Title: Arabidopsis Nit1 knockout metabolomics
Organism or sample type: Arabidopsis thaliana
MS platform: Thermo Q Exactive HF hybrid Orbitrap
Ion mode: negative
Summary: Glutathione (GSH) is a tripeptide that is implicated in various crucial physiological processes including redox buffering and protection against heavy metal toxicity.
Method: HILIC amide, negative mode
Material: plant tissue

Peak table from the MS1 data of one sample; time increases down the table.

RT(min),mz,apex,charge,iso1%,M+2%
9.89,97.958,3.2e6,-,-,-
9.89,79.956,6.9e5,-,-,-
9.89,198.918,5.1e5,-,-,-
9.89,198.927,4.5e5,-,-,-
9.89,96.696,4.4e5,-,-,-
9.89,194.180,3.0e5,-,-,-
9.89,549.053,3.0e5,-,-,-
9.89,259.839,3.8e5,-,-,-
9.90,216.909,2.6e6,-,-,-
9.90,98.136,4.8e5,-,-,-
9.90,95.803,4.6e5,-,-,-
9.90,198.295,3.1e5,-,-,-
9.90,330.842,3.1e5,-,-,-
9.91,232.883,4.7e5,-,-,-
9.92,194.919,2.3e6,-,-,-
9.92,91.002,2.1e6,-,-,-
9.92,194.879,1.5e6,-,-,-
9.92,535.038,4.3e5,-,-,-
9.92,314.877,4.0e5,-,-,-
9.92,133.013,1.8e6,-,-,-
9.92,194.979,5.4e5,-,-,-
9.94,96.968,1.0e6,-,-,-
9.95,128.034,1.7e6,1,8,-
9.96,282.953,1.5e6,1,3,-
9.96,184.985,1.0e6,1,3,-
9.96,158.977,6.3e5,-,-,-
9.96,115.002,3.8e5,-,-,-
9.96,147.029,3.7e5,-,-,-
9.97,165.040,3.5e6,1,5,-
9.97,318.998,2.2e6,-,-,-
9.97,195.050,7.6e5,-,-,-
9.97,306.998,6.8e5,-,-,-
9.97,149.045,6.3e5,-,-,-
9.97,209.030,5.5e5,-,-,-
9.97,314.865,4.8e5,-,-,-
9.97,261.073,4.8e5,-,-,-
9.97,565.048,3.4e6,1,17,5
9.97,191.019,3.0e6,1,8,-
9.97,221.030,1.0e6,-,-,-
9.97,359.041,9.3e5,-,-,-
9.97,305.045,4.7e5,-,-,-
9.98,259.022,6.5e5,-,-,-
9.99,96.968,1.1e6,-,-,-
9.99,517.142,3.6e5,1,19,-
10.00,284.125,8.4e5,1,12,-
10.00,418.043,8.1e5,1,18,-
10.00,210.940,6.4e5,1,11,16
10.00,70.997,4.1e5,-,-,-
10.00,116.927,3.3e5,-,-,-
10.01,130.983,4.4e6,1,2,15
10.01,164.934,1.8e6,1,11,12
10.01,324.105,1.1e6,1,23,13
10.01,386.940,8.3e5,1,42,49
10.01,115.988,7.7e5,1,9,-
10.01,278.915,4.9e5,1,20,30
10.01,131.983,4.6e5,1,15,-
10.01,276.954,2.7e5,-,-,-
10.01,100.932,4.5e5,-,-,-
10.01,262.930,2.9e5,-,-,-
10.03,306.939,3.2e6,1,27,28
10.03,112.984,3.7e5,-,-,-
10.03,165.939,3.2e5,-,-,-
10.04,425.081,3.8e5,1,15,-
10.05,91.002,1.8e6,-,-,-
10.06,182.929,5.1e5,1,11,47
10.08,130.983,7.7e5,-,-,-
10.09,112.984,3.9e5,-,-,-
10.10,147.029,6.3e5,-,-,-
10.10,179.055,3.3e5,-,-,-
10.10,191.019,3.1e6,1,7,1
10.10,611.146,3.1e6,1,25,11
10.10,195.050,2.1e6,1,7,1
10.10,221.030,1.1e6,1,7,-
10.10,209.030,9.3e5,1,6,6
10.10,275.041,8.7e5,1,13,-
10.10,261.073,6.8e5,1,10,-
10.10,305.045,6.6e5,1,9,6
10.10,132.029,6.6e5,-,-,-
10.10,149.045,5.3e5,-,-,-
10.10,319.031,4.1e5,1,12,-
10.10,115.002,4.0e5,-,-,-
10.10,209.066,2.9e5,1,12,-
10.10,633.115,2.9e5,1,38,26
10.10,293.052,2.9e5,1,12,-
10.12,289.061,2.8e5,1,8,-
10.16,146.965,4.0e6,-,-,-
10.19,158.978,4.3e6,-,-,-
10.19,254.015,5.6e5,-,-,-
10.19,112.984,4.8e5,-,-,-
10.22,101.023,8.1e5,-,-,-
10.22,112.984,4.6e5,-,-,-
10.22,175.024,2.9e5,1,7,-
10.23,132.029,4.3e5,1,6,-
10.25,101.023,7.1e5,-,-,-
10.28,243.899,3.5e5,-,-,-
10.29,241.899,9.0e5,-,-,-
10.29,240.902,4.0e5,-,-,-
10.29,213.883,3.1e5,-,-,-
10.29,216.876,3.1e5,-,-,-
10.30,192.958,1.8e6,1,11,13
